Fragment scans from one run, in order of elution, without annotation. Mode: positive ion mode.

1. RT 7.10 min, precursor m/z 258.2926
MZ: 95.1096, 106.0391, 109.0996, 113.9598, 133.0884, 137.9293, 142.1251, 187.1676, 188.9912, 189.1621, 196.1279, 207.1736, 209.1848, 219.1018, 219.1342, 239.0030, 240.2597, 243.1863, 250.8670, 256.2639, 256.2980
INTENSITY: 36, 45, 38, 36, 39, 48, 37, 50, 45, 100, 48, 43, 38, 44, 47, 37, 38, 46, 44, 84, 63

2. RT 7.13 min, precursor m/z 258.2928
MZ: 93.0694, 140.0616, 161.9841, 165.1661, 169.0907, 188.1352, 189.1648, 195.1231, 197.1938, 212.8353, 213.0734, 214.9247, 219.0958, 235.9549, 236.9800, 243.1055, 255.7471, 256.1227, 256.2573, 256.2947
INTENSITY: 48, 64, 69, 69, 48, 65, 100, 64, 59, 45, 47, 47, 49, 47, 49, 53, 51, 47, 78, 49

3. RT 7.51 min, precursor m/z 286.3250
MZ: 70.0765, 93.9102, 97.0993, 156.1148, 171.0031, 185.1749, 198.0414, 201.9217, 203.0005, 216.9306, 229.2153, 239.0922, 239.2738, 266.1982, 267.1592, 268.3048, 277.1772, 284.2948
INTENSITY: 49, 52, 64, 69, 48, 52, 78, 56, 45, 83, 97, 64, 55, 66, 100, 88, 66, 74

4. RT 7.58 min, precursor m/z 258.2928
MZ: 99.0402, 123.1156, 128.1029, 133.0769, 139.1401, 141.0502, 143.0351, 149.0607, 170.0650, 178.9888, 184.2068, 186.1835, 214.9277, 215.9440, 232.9327, 236.9556, 240.2937, 244.2674, 255.9668, 256.1228, 256.2641
INTENSITY: 4, 4, 5, 4, 5, 5, 4, 5, 4, 9, 4, 4, 4, 4, 4, 5, 4, 5, 4, 4, 100

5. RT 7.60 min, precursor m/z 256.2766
MZ: 65.0592, 82.8688, 95.0863, 112.1256, 114.1043, 119.9023, 121.0949, 131.9751, 147.0755, 157.0860, 158.9268, 165.1602, 175.1101, 179.0208, 189.0973, 207.1751, 212.8934, 213.0822, 214.0098, 215.0298, 217.9076, 220.2549, 226.9465, 234.9658, 236.9372, 248.9263
INTENSITY: 61, 77, 79, 75, 89, 68, 61, 65, 65, 100, 82, 61, 96, 86, 67, 61, 75, 93, 61, 74, 70, 84, 81, 84, 63, 79

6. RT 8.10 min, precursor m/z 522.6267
MZ: 123.9448, 219.1251, 227.0662, 270.3128, 281.1798, 298.8735, 302.3753, 305.9288, 307.1447, 330.8813, 334.8965, 350.8866, 385.6523, 387.1973, 412.8636, 413.2701, 437.1874, 448.3159, 461.8052, 519.3478, 519.3840, 520.1507
INTENSITY: 100, 92, 74, 74, 83, 74, 83, 92, 83, 94, 81, 98, 89, 77, 81, 94, 89, 74, 89, 98, 79, 74

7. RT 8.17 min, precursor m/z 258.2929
MZ: 109.0996, 112.1236, 147.1118, 149.1388, 151.1111, 157.1010, 157.8901, 178.0398, 184.0475, 184.9719, 189.1658, 208.1788, 209.7839, 214.9171, 232.9510, 236.1202, 237.1518, 240.0348, 241.1490, 241.2787, 241.8416, 256.2622, 256.2988
INTENSITY: 61, 94, 64, 83, 86, 65, 55, 61, 61, 58, 51, 70, 77, 67, 59, 52, 67, 74, 54, 75, 55, 91, 100

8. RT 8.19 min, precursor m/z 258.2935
MZ: 85.0805, 120.9875, 132.8611, 149.1264, 159.0145, 178.9886, 188.9778, 189.9764, 202.9918, 206.1279, 207.1749, 219.8946, 223.1315, 225.2110, 232.2042, 237.9396, 240.2688, 256.2641
INTENSITY: 100, 70, 74, 66, 62, 85, 72, 59, 67, 75, 69, 64, 67, 67, 85, 62, 77, 72

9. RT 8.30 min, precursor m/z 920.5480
MZ: 197.2330, 226.9491, 229.9269, 362.9500, 394.1788, 395.1750, 424.0862, 491.2657, 515.9711, 553.2642, 554.2632, 555.2504, 590.2620, 605.7304, 646.7508, 651.2573, 677.9694, 678.9641, 789.9854, 805.7637, 844.7223, 853.5357, 859.4989, 892.4180
INTENSITY: 89, 98, 89, 93, 100, 82, 91, 100, 78, 84, 56, 84, 96, 93, 80, 87, 98, 64, 73, 98, 84, 78, 87, 78

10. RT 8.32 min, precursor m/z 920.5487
MZ: 226.9499, 337.2131, 431.9695, 434.1724, 501.2522, 512.1317, 553.2581, 571.2208, 651.7497, 677.9664, 703.0635, 710.7558, 713.1184, 749.7254, 789.9965, 790.9880, 793.7774, 795.0786, 800.6767, 801.7637, 802.6486, 821.6904, 834.6981, 864.7100, 876.5641, 891.1817
INTENSITY: 100, 66, 68, 62, 54, 46, 62, 64, 53, 82, 53, 62, 72, 49, 49, 50, 57, 53, 74, 58, 51, 47, 43, 51, 63, 71

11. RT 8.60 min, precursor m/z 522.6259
MZ: 97.0971, 146.1140, 224.0447, 270.3158, 285.2145, 292.8665, 294.0937, 330.9099, 347.8848, 351.7031, 377.2615, 383.8253, 387.2635, 457.9686, 468.7838, 472.8726, 499.1730, 502.8698, 511.8624, 519.3423
INTENSITY: 74, 78, 80, 94, 93, 100, 68, 68, 67, 65, 74, 68, 74, 74, 74, 83, 74, 78, 59, 91

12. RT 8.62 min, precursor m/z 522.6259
MZ: 159.0093, 184.8834, 235.0233, 241.1020, 270.3093, 274.1307, 275.1133, 301.1790, 318.8667, 320.8631, 325.0864, 346.8871, 395.2256, 426.0504, 461.9801, 483.7694, 499.0085, 506.5085, 520.1865, 520.5632
INTENSITY: 58, 39, 46, 48, 49, 54, 46, 66, 53, 47, 58, 71, 52, 59, 53, 47, 100, 53, 54, 65

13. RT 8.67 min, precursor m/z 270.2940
MZ: 110.1035, 117.9578, 131.8903, 221.8521, 245.0544
INTENSITY: 86, 90, 98, 100, 83

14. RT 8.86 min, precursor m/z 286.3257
MZ: 69.9765, 104.0364, 107.8973, 113.1328, 136.9983, 150.9789, 151.1501, 154.1370, 156.0997, 157.1282, 172.0636, 211.9536, 216.8981, 220.9329, 243.9345, 243.9811, 247.9224, 260.9183, 263.8869, 266.9081, 268.2981, 276.2005, 277.1106, 284.1591, 284.2008, 284.2936, 284.3336
INTENSITY: 6, 4, 4, 5, 6, 5, 4, 4, 4, 5, 6, 5, 4, 5, 4, 4, 5, 7, 4, 6, 4, 5, 4, 3, 5, 100, 7

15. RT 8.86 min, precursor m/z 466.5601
MZ: 210.1151, 242.2908, 288.9239, 301.1827, 384.2390, 388.7140, 418.4660, 438.4905, 453.4876, 464.3830, 464.7518
INTENSITY: 33, 100, 34, 46, 33, 40, 42, 32, 37, 32, 32

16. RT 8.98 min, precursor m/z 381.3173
MZ: 109.1018, 127.1108, 139.8736, 149.0151, 158.9623, 233.2218, 239.2412, 240.2448, 253.1007, 271.1478, 279.9275, 284.2990, 301.2112, 313.2203, 323.1317, 331.2152, 366.3513, 377.9899, 378.2840, 379.1281, 379.1591, 379.2792
INTENSITY: 100, 19, 24, 34, 26, 22, 34, 26, 21, 30, 26, 28, 19, 29, 21, 21, 24, 21, 21, 23, 21, 26

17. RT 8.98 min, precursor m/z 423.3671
MZ: 156.0928, 158.9648, 188.0211, 288.9218, 313.2116, 323.2354, 332.1684, 346.3069, 354.8947, 367.2240, 419.1717, 421.2457
INTENSITY: 68, 88, 95, 100, 66, 69, 61, 66, 61, 63, 68, 73

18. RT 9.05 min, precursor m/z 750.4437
MZ: 140.0668, 158.9700, 174.9316, 226.9472, 278.2159, 301.2115, 362.9358, 379.9193, 387.1988, 391.1714, 398.2714, 424.8909, 454.1973, 465.2342, 467.5461, 468.5363, 482.8531, 563.0909, 576.8386, 608.0212, 619.2150, 653.3315, 655.3224, 656.3215, 660.9941, 706.0974, 707.7904, 707.9670, 709.3817, 710.3865, 710.5723, 711.3856, 712.3848, 713.3855, 738.1622, 748.0397
INTENSITY: 5, 7, 5, 9, 6, 5, 6, 4, 5, 5, 5, 5, 5, 5, 4, 5, 5, 6, 6, 5, 6, 6, 5, 5, 5, 7, 6, 5, 100, 31, 8, 51, 14, 13, 5, 5

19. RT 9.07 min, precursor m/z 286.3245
MZ: 75.0837, 182.0881, 220.9590, 241.9231, 268.3022, 284.2949
INTENSITY: 40, 31, 31, 35, 30, 100

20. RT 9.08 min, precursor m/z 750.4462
MZ: 158.9637, 226.9487, 242.9265, 252.8794, 385.2332, 387.2029, 447.1389, 466.8796, 493.8506, 500.1852, 627.5865, 653.3327, 654.3055, 661.0301, 683.2637, 693.3494, 694.3505, 695.3643, 709.3813, 710.3844, 711.3786, 712.3811, 713.3995
INTENSITY: 8, 6, 7, 7, 8, 6, 7, 7, 9, 8, 7, 6, 8, 10, 8, 6, 9, 8, 100, 63, 77, 41, 13

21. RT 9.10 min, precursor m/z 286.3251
MZ: 144.1059, 203.1030, 220.1757, 237.9834, 241.7523, 251.2680, 284.0240, 284.2936
INTENSITY: 19, 15, 23, 15, 20, 18, 23, 100

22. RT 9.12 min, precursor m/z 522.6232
MZ: 199.1303, 226.9561, 232.1262, 252.8698, 271.3125, 275.9668, 278.1925, 287.7013, 294.7438, 330.9186, 388.8472, 423.3664, 424.9031, 453.1715, 453.7139, 477.8161, 503.8185, 508.5280, 516.2707, 517.1617, 518.8193, 519.1295, 519.2953
INTENSITY: 69, 67, 75, 58, 66, 63, 67, 70, 58, 85, 52, 55, 52, 100, 87, 55, 57, 72, 75, 60, 61, 64, 64

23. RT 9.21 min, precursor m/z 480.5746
MZ: 209.0813, 223.0784, 226.9466, 239.1447, 248.9358, 254.2857, 256.3077, 278.8894, 279.9795, 286.1031, 334.3074, 342.9044, 360.8832, 368.0400, 385.2365, 394.2067, 439.1207, 442.3665, 460.1441, 477.4846, 477.5237
INTENSITY: 78, 96, 100, 93, 98, 87, 98, 89, 100, 87, 96, 76, 98, 93, 76, 83, 89, 91, 100, 76, 80

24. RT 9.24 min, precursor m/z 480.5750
MZ: 158.9572, 256.2666, 256.3048, 266.8568, 297.8363, 378.3071, 385.2274, 412.1332, 416.0203, 437.9425, 453.2177, 458.2130, 477.4981, 478.3512
INTENSITY: 77, 83, 65, 69, 90, 79, 77, 100, 94, 67, 81, 92, 73, 85

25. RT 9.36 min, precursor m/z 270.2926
MZ: 51.9553, 100.0764, 127.1530, 135.1136, 151.0815, 188.8891, 196.1248, 200.0990, 226.2213, 238.1482, 252.2616
INTENSITY: 79, 95, 77, 84, 72, 100, 70, 82, 91, 75, 74

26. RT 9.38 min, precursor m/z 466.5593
MZ: 162.9785, 214.2573, 233.0390, 263.9228, 272.9497, 295.1565, 330.9214, 336.8551, 337.0889, 341.1269, 353.9426, 367.1242, 385.1721, 398.1790, 401.0827, 412.7064, 417.8642, 418.8329, 438.1994, 463.2864, 464.5421, 464.7952, 464.9969
INTENSITY: 66, 76, 68, 76, 92, 71, 75, 61, 68, 69, 68, 59, 59, 68, 76, 64, 78, 69, 93, 64, 100, 95, 71

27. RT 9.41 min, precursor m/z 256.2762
MZ: 103.0748, 112.9596, 124.1224, 178.9890, 183.9289, 210.9067, 218.7841, 233.0484, 239.2540, 240.2693, 254.2382
INTENSITY: 81, 100, 90, 78, 63, 71, 71, 63, 76, 83, 75

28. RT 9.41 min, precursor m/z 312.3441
MZ: 109.1018, 135.0423, 137.8687, 199.1437, 242.2876, 243.9413, 250.9146, 270.2741, 307.1593, 310.2991
INTENSITY: 98, 96, 96, 87, 89, 100, 85, 89, 87, 65

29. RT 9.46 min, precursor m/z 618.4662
MZ: 210.1066, 226.9483, 259.9102, 276.9485, 278.2012, 362.9280, 435.2136, 494.8973, 523.6070, 595.3777, 609.4285, 616.5890
INTENSITY: 75, 60, 60, 79, 51, 100, 62, 56, 64, 59, 51, 65

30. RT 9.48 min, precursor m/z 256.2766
MZ: 91.0534, 133.1068, 140.9487, 141.9924, 152.1108, 157.0861, 163.1514, 166.9938, 168.1684, 173.9798, 185.2400, 226.1141, 227.1481, 231.9469, 238.2529, 254.1620
INTENSITY: 86, 88, 74, 74, 94, 92, 69, 100, 96, 90, 84, 88, 59, 80, 65, 94

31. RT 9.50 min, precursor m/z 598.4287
MZ: 166.0874, 226.9491, 258.8947, 272.1945, 278.2120, 311.3127, 521.4460, 566.3431, 583.0526, 587.3953, 587.8913, 587.9348, 595.3519, 595.9114, 596.3674, 596.4182, 596.6007
INTENSITY: 62, 100, 39, 47, 42, 52, 40, 48, 43, 54, 44, 44, 39, 69, 39, 84, 38

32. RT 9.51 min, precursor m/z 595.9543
MZ: 149.0684, 158.9646, 177.1118, 226.9479, 227.2736, 227.9487, 235.1216, 236.1326, 283.2563, 286.3091, 292.8913, 325.2335, 359.2259, 371.2039, 424.9065, 430.9226, 461.7762, 472.2857, 498.9612, 523.2969, 524.3671, 588.9097
INTENSITY: 67, 67, 100, 74, 65, 72, 67, 74, 78, 65, 69, 61, 81, 81, 65, 48, 100, 87, 67, 74, 67, 80

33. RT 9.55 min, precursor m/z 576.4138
MZ: 133.0838, 135.0560, 226.9537, 249.1084, 251.8987, 254.1333, 358.7769, 375.9186, 378.2137, 378.9028, 406.8177, 439.1404, 441.4461, 441.8977, 442.8756, 482.7600, 487.3220, 507.1340, 511.8032, 525.2921, 538.8364, 539.0627, 548.6450, 565.3912, 565.8864, 573.3298, 573.3945, 573.9207, 574.2845, 574.4018, 574.6360
INTENSITY: 29, 31, 55, 27, 38, 32, 40, 24, 28, 26, 25, 34, 31, 25, 22, 26, 30, 22, 28, 24, 27, 28, 29, 37, 30, 26, 47, 26, 30, 100, 28

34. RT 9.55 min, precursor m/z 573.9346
MZ: 133.0838, 135.0028, 170.0235, 220.9229, 254.1460, 256.2280, 309.1885, 343.1218, 371.1576, 372.8693, 379.2360, 380.9157, 419.2240, 419.8109, 430.9074, 437.8830, 439.1559, 498.8985, 503.4645, 525.2921, 527.0722, 529.0292, 542.0096, 552.8852, 554.8708, 561.2872, 565.3960, 566.4279, 570.3749, 572.3868
INTENSITY: 69, 92, 66, 66, 78, 64, 71, 59, 68, 59, 59, 71, 66, 69, 64, 64, 100, 78, 78, 73, 61, 75, 69, 90, 61, 95, 100, 59, 92, 69

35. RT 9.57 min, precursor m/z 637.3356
MZ: 81.9297, 150.1636, 158.9628, 226.9523, 278.2053, 362.9268, 372.1667, 385.2232, 405.3744, 407.2204, 421.0065, 422.2477, 430.9069, 435.2293, 440.3851, 443.8745, 477.2499, 486.2345, 489.2173, 498.9146, 503.2534, 504.2598, 522.2203, 532.2289, 549.2803, 559.2687, 560.2701, 561.2812, 581.2952, 587.2579, 600.3704, 606.8969, 619.2867, 634.3276, 634.8790, 635.4406
INTENSITY: 26, 19, 45, 93, 20, 100, 21, 23, 19, 37, 19, 22, 70, 19, 20, 20, 20, 21, 29, 27, 31, 22, 19, 19, 21, 60, 41, 32, 28, 72, 21, 20, 67, 20, 20, 34

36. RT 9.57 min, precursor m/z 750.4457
MZ: 221.1094, 226.9522, 253.0972, 253.8766, 269.9568, 305.0251, 306.9639, 320.8747, 353.2993, 384.9304, 388.8756, 393.9698, 395.8757, 404.9058, 427.7902, 431.1225, 431.9120, 437.1965, 447.9334, 482.8696, 488.7817, 523.2194, 536.9031, 546.8338, 619.1890, 643.4006, 650.8262, 664.9326, 693.3562, 695.3434, 709.3779, 710.3839, 710.4722, 711.3804, 712.3911, 748.6532
INTENSITY: 8, 8, 6, 5, 6, 5, 5, 7, 5, 7, 7, 5, 6, 6, 6, 6, 5, 5, 6, 6, 5, 6, 6, 7, 5, 5, 5, 6, 15, 13, 100, 30, 7, 72, 38, 7

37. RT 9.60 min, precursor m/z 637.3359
MZ: 158.9648, 182.9613, 226.9537, 243.9228, 249.0492, 283.2263, 294.9383, 362.9217, 380.3457, 407.2318, 430.9161, 436.9806, 459.2147, 470.5450, 472.2169, 479.2347, 485.2210, 498.8371, 499.1927, 502.2472, 505.2497, 505.3423, 508.4872, 516.2612, 521.2539, 522.2237, 529.2727, 539.9648, 559.2671, 560.2910, 561.2883, 577.2742, 587.2540, 588.2706, 619.2923, 634.7225
INTENSITY: 49, 31, 52, 28, 24, 28, 32, 49, 25, 29, 46, 25, 25, 27, 25, 28, 28, 29, 28, 24, 38, 29, 26, 26, 28, 26, 26, 30, 100, 72, 45, 27, 29, 36, 40, 28

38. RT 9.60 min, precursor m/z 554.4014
MZ: 126.1324, 158.9698, 169.1946, 192.0781, 200.9647, 301.1767, 311.2497, 348.7849, 350.9659, 352.9072, 397.1282, 422.8585, 427.2480, 476.3293, 503.3358, 520.2838, 524.3494, 544.8586, 551.3408, 551.6226, 551.7498, 551.8386, 551.8796, 552.3341, 552.3996
INTENSITY: 55, 61, 65, 80, 89, 55, 65, 53, 53, 74, 79, 71, 61, 59, 58, 62, 82, 80, 38, 52, 70, 76, 86, 100, 94

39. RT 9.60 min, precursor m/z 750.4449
MZ: 175.9593, 200.9450, 226.9567, 264.9231, 270.8209, 288.1805, 290.1464, 333.0611, 365.1336, 410.4586, 427.2809, 441.3047, 484.8572, 492.8953, 513.7234, 522.7604, 576.3793, 613.1735, 626.3301, 645.7958, 649.8069, 653.3128, 654.3088, 656.2800, 659.2808, 693.3468, 709.3793, 709.5227, 710.3064, 710.3807, 711.3784, 712.3846, 713.3766, 713.4334, 713.9084, 714.3719
INTENSITY: 6, 4, 4, 4, 4, 4, 4, 4, 4, 4, 4, 4, 4, 4, 4, 5, 4, 4, 4, 4, 4, 8, 4, 6, 4, 5, 100, 5, 4, 46, 48, 16, 8, 4, 3, 6

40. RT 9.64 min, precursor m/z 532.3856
MZ: 159.1351, 178.9435, 220.9258, 226.9604, 230.7724, 276.2668, 335.1918, 362.9320, 447.8993, 468.8708, 479.8132, 511.5149, 521.3590, 521.8225, 521.8680, 525.2417, 527.4603, 529.3742, 529.8712, 530.3204, 530.3870, 530.5303
INTENSITY: 62, 53, 53, 56, 59, 58, 65, 68, 65, 82, 56, 77, 65, 74, 65, 65, 58, 100, 58, 53, 79, 48

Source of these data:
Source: Cyanobacteria
MS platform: maXis
Study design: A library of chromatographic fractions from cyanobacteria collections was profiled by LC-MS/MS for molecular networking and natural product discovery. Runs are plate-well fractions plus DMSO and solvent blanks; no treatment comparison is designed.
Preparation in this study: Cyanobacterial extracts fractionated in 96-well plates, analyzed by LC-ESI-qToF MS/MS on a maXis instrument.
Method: LC-ESI-qToF MS/MS, maXis
Title: Cyanobacteria
